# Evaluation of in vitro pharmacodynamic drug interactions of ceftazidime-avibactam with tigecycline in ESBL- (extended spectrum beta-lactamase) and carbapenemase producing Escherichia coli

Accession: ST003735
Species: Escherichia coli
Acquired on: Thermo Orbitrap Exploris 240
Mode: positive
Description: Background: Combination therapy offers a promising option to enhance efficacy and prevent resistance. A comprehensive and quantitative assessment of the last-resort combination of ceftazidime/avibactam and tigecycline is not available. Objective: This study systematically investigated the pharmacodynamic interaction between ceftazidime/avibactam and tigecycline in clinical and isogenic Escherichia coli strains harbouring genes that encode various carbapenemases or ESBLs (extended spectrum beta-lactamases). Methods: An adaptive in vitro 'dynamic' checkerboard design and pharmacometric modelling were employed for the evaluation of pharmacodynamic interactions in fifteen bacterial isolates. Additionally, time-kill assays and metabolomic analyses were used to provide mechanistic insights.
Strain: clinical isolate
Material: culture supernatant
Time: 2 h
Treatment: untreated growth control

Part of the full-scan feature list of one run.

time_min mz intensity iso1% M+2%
3.60 138.0912 5.7e5 - -
3.60 673.3887 5.6e5 - -
3.61 547.3891 2.8e6 - -
3.61 121.0646 1.3e6 - -
3.61 200.1474 1.2e6 - -
3.61 229.0973 1.0e6 - -
3.63 231.1578 1.4e6 - -
3.63 497.2424 1.4e6 - -
3.63 570.3027 8.0e5 - -
3.63 298.2121 5.3e5 - -
3.65 399.2599 4.1e6 23 -
3.65 185.1647 4.0e6 13 -
3.65 566.3542 3.1e6 - -
3.65 247.1438 2.1e6 27 -
3.65 231.1592 2.0e6 - -
3.65 338.2046 2.0e6 - -
3.65 219.1490 1.3e6 - -
3.65 231.1866 7.9e5 - -
3.65 358.1734 7.8e5 - -
3.65 565.3418 5.8e5 - -
3.66 231.1621 5.8e6 - -
3.66 231.2165 1.4e6 - -
3.66 231.1820 1.4e6 - -
3.66 482.2967 1.3e6 35 -
3.66 629.4222 9.5e5 - -
3.66 585.4074 8.5e5 34 -
3.66 228.4184 7.1e5 - -
3.66 374.1472 6.1e5 - -
3.66 560.3286 5.0e5 - -
3.68 354.1787 1.6e6 15 -
3.68 272.1967 6.1e5 - -
3.68 214.1632 5.2e5 - -
3.69 232.1672 5.6e6 10 -
3.69 72.0794 3.5e6 - -
3.69 564.3384 2.0e6 - -
3.69 567.3575 9.2e5 - -
3.71 271.1894 3.2e6 - -
3.71 270.1804 6.1e5 - -
3.71 760.4701 6.0e5 - -
3.72 548.3646 7.2e5 35 -
3.74 231.1629 6.0e6 - -
3.74 231.1799 2.3e6 - -
3.74 87.0996 9.4e5 - -
3.74 236.1158 9.0e5 - -
3.74 279.1335 7.9e5 - -
3.74 556.3330 5.8e5 - -
3.75 231.1637 4.7e6 - -
3.75 231.2167 1.4e6 - -
3.75 723.3910 9.6e5 - -
3.75 461.3331 7.3e5 - -
3.75 67.5485 5.0e5 - -
3.75 253.1521 5.0e5 - -
3.77 233.1770 3.4e6 - -
3.77 231.1538 1.3e6 - -
3.77 231.1841 1.0e6 - -
3.77 131.1007 6.4e5 - -
3.77 231.0767 6.4e5 - -
3.77 69.0697 6.2e5 - -
3.79 112.0868 2.3e6 - -
3.80 120.0806 1.3e6 - -
3.80 200.1279 8.1e5 - -
3.80 257.1858 5.4e5 - -
3.82 491.2859 6.3e6 27 -
3.82 461.2424 3.6e6 24 -
3.82 639.4189 9.9e5 42 -
3.82 562.3803 8.5e5 - -
3.82 724.3942 5.3e5 - -
3.83 493.2287 1.6e6 - -
3.85 385.2442 3.5e6 24 -
3.85 196.0966 5.3e5 - -
3.85 209.1282 5.1e5 - -
3.86 627.4065 1.2e6 - -
3.88 221.0920 4.4e6 13 -
3.88 221.1032 8.8e5 - -
3.88 352.1631 6.8e5 - -
3.88 229.1069 5.5e5 - -
3.88 494.2322 5.3e5 - -
3.89 342.2495 2.7e6 - -
3.89 304.2996 2.0e6 29 -
3.89 271.1762 1.1e6 - -
3.89 613.4274 7.6e5 - -
3.89 259.1285 5.6e5 - -
3.91 628.4099 5.7e5 - -
3.91 228.4185 5.2e5 - -
3.92 90.0548 2.0e6 - -
3.92 639.4049 5.2e5 - -
3.94 542.3542 1.7e6 - -
3.96 160.1330 2.8e6 13 -
3.96 131.1177 2.1e6 6 -
3.97 426.2020 1.7e6 29 -
4.00 380.2176 6.0e5 - -
4.02 779.5125 5.7e5 - -
4.03 120.0806 2.7e6 - -
4.07 348.1949 1.3e6 15 -
4.07 454.2656 7.4e5 - -
4.08 738.4748 2.7e6 49 -
4.08 576.3414 1.3e6 27 -
4.08 442.2655 1.3e6 37 -
4.10 295.1761 2.2e6 18 -
4.10 548.2838 9.3e5 - -
4.10 84.0806 5.7e5 - -
4.11 127.1228 6.6e5 - -
4.13 340.1693 5.0e5 - -
4.14 327.2103 3.2e6 - -
4.14 211.1440 2.0e6 - -
4.14 90.0548 1.8e6 - -
4.14 414.2344 5.3e5 - -
4.14 297.1554 5.1e5 - -
4.16 229.1466 6.6e6 3 -
4.16 229.1443 2.7e6 9 -
4.16 751.5062 1.3e6 53 -
4.16 229.1093 1.1e6 - -
4.16 431.2290 6.3e5 - -
4.17 532.3098 1.4e6 - -
4.19 339.1659 3.1e6 - -
4.19 412.2108 6.3e5 - -
4.19 392.1925 6.0e5 - -
4.19 273.1554 5.5e5 - -
4.20 229.1396 1.4e6 - -
4.20 578.3207 1.0e6 - -
4.20 656.3646 1.0e6 - -
4.22 229.2009 2.4e6 - -
4.22 416.2153 1.7e6 - -
4.22 416.2580 7.0e5 - -
4.22 344.2539 6.6e5 - -
4.22 285.1205 5.5e5 - -
4.24 570.3489 5.2e5 - -
4.25 635.4117 4.7e6 32 -
4.25 395.2368 4.3e6 - -
4.25 229.1827 7.3e5 - -
4.27 432.1891 1.3e6 - -
4.27 583.3919 1.3e6 45 -
4.27 467.2973 9.7e5 - -
4.27 229.0613 6.7e5 - -
4.27 554.3540 5.9e5 - -
4.27 787.4584 5.4e5 - -
4.27 348.1888 5.0e5 - -
4.28 229.2462 1.0e6 - -
4.28 229.1272 7.4e5 - -
4.28 670.3994 5.0e5 - -
4.30 74.0711 5.5e6 - -
4.30 183.1490 2.3e6 - -
4.30 229.1738 1.8e6 - -
4.31 251.1365 2.5e6 12 -
4.31 267.1104 1.1e6 - -
4.31 577.2738 5.0e5 - -
4.33 457.3016 2.7e6 29 -
4.33 540.3219 1.9e6 - -
4.33 587.3869 1.6e6 33 -
4.33 669.3962 9.5e5 - -
4.33 543.3605 8.4e5 - -
4.33 558.3128 6.7e5 - -
4.34 607.3803 9.7e5 - -
4.34 396.2395 6.8e5 - -
4.36 229.1053 2.6e6 - -
4.36 228.4184 9.9e5 - -
4.36 561.2999 7.6e5 - -
4.37 539.3181 6.5e6 - -
4.37 742.4696 1.6e6 - -
4.37 228.4163 1.2e6 - -
4.37 346.2333 7.7e5 - -
4.37 71.0683 6.6e5 - -
4.39 334.1793 1.1e6 - -
4.39 492.2786 8.4e5 - -
4.39 132.0981 7.7e5 - -
4.41 552.2785 1.2e6 - -
4.41 181.0970 1.1e6 - -
4.41 620.3645 6.2e5 - -
4.42 698.4434 2.1e6 56 -
4.42 611.3752 6.9e5 - -
4.44 229.1698 1.7e6 - -
4.44 536.3049 1.2e6 39 -
4.44 562.3261 8.9e5 - -
4.44 743.4727 6.7e5 - -
4.44 244.1926 6.7e5 - -
4.44 472.3032 5.7e5 - -
4.44 226.1630 5.5e5 - -
4.44 443.2861 5.0e5 - -
4.45 230.1661 1.1e6 - -
4.45 242.1939 8.5e5 - -
4.47 711.4749 1.3e6 49 -
4.47 755.5011 1.1e6 - -
4.48 358.2082 1.4e6 - -
4.48 243.1832 1.4e6 - -
4.48 229.0634 6.7e5 - -
4.48 591.3527 6.0e5 - -
4.50 225.1598 3.6e6 - -
4.50 221.0919 1.4e6 - -
4.50 559.3805 1.1e6 - -
4.50 701.4429 1.0e6 - -
4.50 297.1554 6.2e5 - -
4.50 418.2196 6.0e5 - -
4.51 87.0996 2.9e6 - -
4.51 471.3007 2.8e6 - -
4.51 392.2177 2.4e6 - -
4.51 214.0862 1.9e6 12 -
4.51 212.0739 1.2e6 - -
4.51 424.2633 1.0e6 - -
4.51 106.0497 7.1e5 - -
4.53 173.1283 3.5e6 - -
4.53 158.0962 1.7e6 - -
4.53 508.2525 9.9e5 - -
4.53 714.4741 7.5e5 - -
4.55 333.2210 6.7e6 - -
4.55 201.1232 4.3e6 12 -
4.55 417.2163 2.1e6 - -
4.55 173.1395 5.0e5 - -
4.56 663.4276 2.2e6 35 -
4.58 167.0830 8.7e5 - -
4.58 264.1354 7.6e5 - -
4.58 685.4095 6.2e5 - -
4.59 473.2964 3.5e6 31 -
4.59 546.3491 2.1e6 - -
4.59 302.2071 1.8e6 20 -
4.59 166.0790 1.1e6 - -
4.59 433.2441 9.1e5 - -
4.59 297.1264 7.3e5 - -
4.59 393.2210 5.1e5 - -
4.61 423.2598 3.7e6 - -
4.61 626.3750 2.7e6 33 -
4.61 530.3542 1.9e6 28 -
4.61 103.0541 1.8e6 - -
4.61 554.3173 8.1e5 - -
4.61 251.1223 6.7e5 - -
4.61 732.4277 5.3e5 - -
4.62 287.1711 2.4e6 - -
4.62 295.1603 1.7e6 - -
4.62 295.1538 8.2e5 - -
4.62 136.0752 7.6e5 - -
4.62 130.0973 7.6e5 - -
4.62 666.3331 7.2e5 - -
4.62 586.3073 6.4e5 - -
4.62 278.1383 5.4e5 - -
4.64 296.1621 1.0e6 - -
4.64 547.3524 8.1e5 - -
4.64 334.2237 6.3e5 - -
4.64 86.0980 5.7e5 - -
4.65 311.1023 6.0e6 20 -
4.65 523.3120 3.0e6 - -
4.65 72.0806 2.0e6 - -
4.65 564.3384 1.6e6 - -
4.65 589.3224 1.3e6 51 -
4.65 562.3701 1.1e6 - -
4.65 317.1469 7.2e5 - -
4.67 263.1290 3.2e6 - -
4.67 103.0541 3.1e6 - -
4.67 166.0808 2.1e6 - -
4.67 557.2962 2.0e6 27 -
4.67 136.0756 1.4e6 - -
4.67 207.0875 1.2e6 - -
4.67 566.2713 6.4e5 - -
4.67 354.2133 6.2e5 - -
4.67 334.1396 5.6e5 - -
4.67 358.1605 5.1e5 - -
4.69 187.1440 3.6e6 - -
4.69 333.1208 7.7e5 - -
4.69 74.0598 6.8e5 - -
4.69 443.2496 6.5e5 - -
4.70 600.3232 1.1e6 - -
4.70 524.3157 8.7e5 - -
4.70 355.2337 6.8e5 - -
4.72 263.1307 6.3e6 - -
4.72 523.2391 9.8e5 36 -
4.72 612.3052 8.8e5 33 -
4.72 557.3650 7.1e5 - -
4.72 136.0735 5.7e5 - -
4.72 452.2499 5.3e5 - -
4.73 370.1735 5.7e6 24 -
4.73 354.1996 4.3e6 20 -
4.73 314.2071 2.4e6 - -
4.73 167.0833 2.3e6 - -
4.73 580.3332 2.2e6 29 -
4.73 537.2549 2.1e6 - -
4.73 263.1533 1.9e6 - -
4.73 132.0983 1.6e6 - -
4.73 166.0934 1.2e6 - -
4.73 104.0527 7.2e5 - -
4.73 178.0861 7.2e5 - -
4.75 166.0814 4.3e6 - -
4.75 251.1364 1.5e6 - -
4.75 166.0577 1.4e6 - -
4.75 263.1684 7.7e5 - -
4.75 118.0648 7.3e5 - -
4.75 263.1102 7.3e5 - -
4.75 333.2148 5.4e5 - -
4.75 171.1028 5.3e5 - -
4.76 491.2859 4.0e6 34 -
4.76 190.0861 1.9e6 - -
4.76 263.1227 1.6e6 - -
4.76 263.1558 1.4e6 - -
4.76 542.3541 1.1e6 - -
4.76 263.1588 1.0e6 - -
4.76 263.1179 9.6e5 - -
4.76 471.2919 7.8e5 - -
4.76 387.0847 6.6e5 - -
4.78 103.0541 5.0e6 - -
4.78 131.0490 3.9e6 - -
4.78 288.1485 2.7e6 - -
4.78 576.3383 2.0e6 42 -
4.78 121.0776 6.4e5 - -
4.79 264.1358 5.8e6 - -
4.79 525.2701 5.4e6 35 -
4.79 285.1207 3.9e6 - -
4.79 126.1007 2.9e6 - -
4.79 65.7851 2.3e6 - -
4.79 634.3073 1.2e6 - -
4.79 192.1017 1.1e6 - -
4.79 65.7845 8.1e5 - -
4.79 538.2582 7.2e5 - -
4.79 346.2333 6.9e5 - -
4.79 84.0806 5.6e5 - -
4.81 481.2651 1.0e6 - -
4.81 248.1108 8.2e5 - -
4.81 217.1334 6.4e5 - -
4.83 301.0945 3.6e6 23 17
4.83 228.4175 1.6e6 - -
4.83 107.0490 1.0e6 - -
4.83 245.1282 8.1e5 - -
4.83 547.2520 6.9e5 - -
4.83 166.0750 5.0e5 - -
4.84 305.1736 3.4e6 - -
4.84 263.0795 2.4e6 - -
4.84 166.0564 1.6e6 - -
4.84 468.2810 8.8e5 - -
4.84 267.1103 7.9e5 - -
4.84 147.1127 7.7e5 - -
4.84 286.1238 7.1e5 - -
4.84 588.2897 6.8e5 - -
4.84 157.0970 6.6e5 - -
4.84 513.2678 6.5e5 - -
4.84 409.2160 5.9e5 - -
4.86 516.3386 1.9e6 32 -
4.86 132.0805 1.4e6 - -
4.86 263.1188 8.4e5 - -
4.86 167.0926 6.5e5 - -
4.86 604.2637 5.1e5 - -
4.87 247.1075 5.5e6 - -
4.87 214.0861 1.8e6 - -
4.87 635.3109 6.3e5 - -
4.89 610.3549 3.4e6 33 -
4.89 72.0806 1.9e6 - -
4.89 648.3106 6.6e5 - -
4.90 509.2388 1.5e6 - -
4.90 158.0963 1.2e6 - -
4.92 550.3228 5.9e6 35 -
4.92 70.0650 5.2e6 - -
4.92 265.1456 5.0e6 - -
4.92 132.0980 4.7e6 - -
4.92 258.1826 1.1e6 - -
4.92 394.2334 5.5e5 - -
4.92 256.1198 5.4e5 - -
4.93 288.1915 5.3e6 13 -
4.93 408.2125 2.6e6 - -
4.93 326.1473 2.3e6 28 -
4.93 310.1732 1.7e6 - -
4.93 540.2897 7.4e5 - -
4.93 269.0893 6.4e5 - -
4.93 270.1811 5.5e5 - -
4.93 285.0633 5.0e5 - -
4.95 86.0990 8.1e5 - -
4.96 503.2706 3.1e6 - -
4.96 598.3227 1.5e6 40 -
4.96 291.1335 1.4e6 - -
4.96 86.1069 1.2e6 - -
4.96 642.3484 7.4e5 55 -
4.96 64.0445 5.9e5 - -
4.98 257.1738 4.3e6 12 -
4.98 197.1283 1.4e6 - -
4.98 319.1158 7.1e5 - -
4.98 373.2554 5.1e5 - -
4.98 351.1312 5.0e5 - -
5.00 132.0816 1.8e6 - -
5.00 626.3973 1.1e6 - -
5.00 256.1656 1.1e6 - -
5.00 557.2962 8.8e5 - -
5.00 254.1491 8.6e5 - -
5.00 378.2020 7.3e5 - -
5.00 388.1976 6.9e5 - -
5.00 352.1630 6.8e5 - -
5.00 372.1558 5.5e5 - -
5.01 132.1050 5.6e6 - -
5.01 334.1757 2.5e6 19 -
5.01 492.2124 2.3e6 41 -
5.01 254.1505 2.0e6 - -
5.01 367.1050 1.1e6 - -
5.01 599.3754 1.0e6 - -
5.01 143.1177 1.0e6 - -
5.01 371.2648 1.0e6 - -
5.01 171.1126 8.7e5 - -
5.01 440.2136 8.5e5 - -
5.01 504.2743 7.6e5 - -
5.01 145.1334 7.3e5 - -
5.01 447.2023 7.2e5 - -
5.01 254.2154 6.7e5 - -
5.01 374.1474 6.7e5 - -
5.03 380.2177 3.3e6 23 -
5.03 336.1914 2.0e6 25 -
5.03 87.0933 1.3e6 - -
5.03 591.2806 1.3e6 41 -
5.03 63.5405 7.3e5 - -
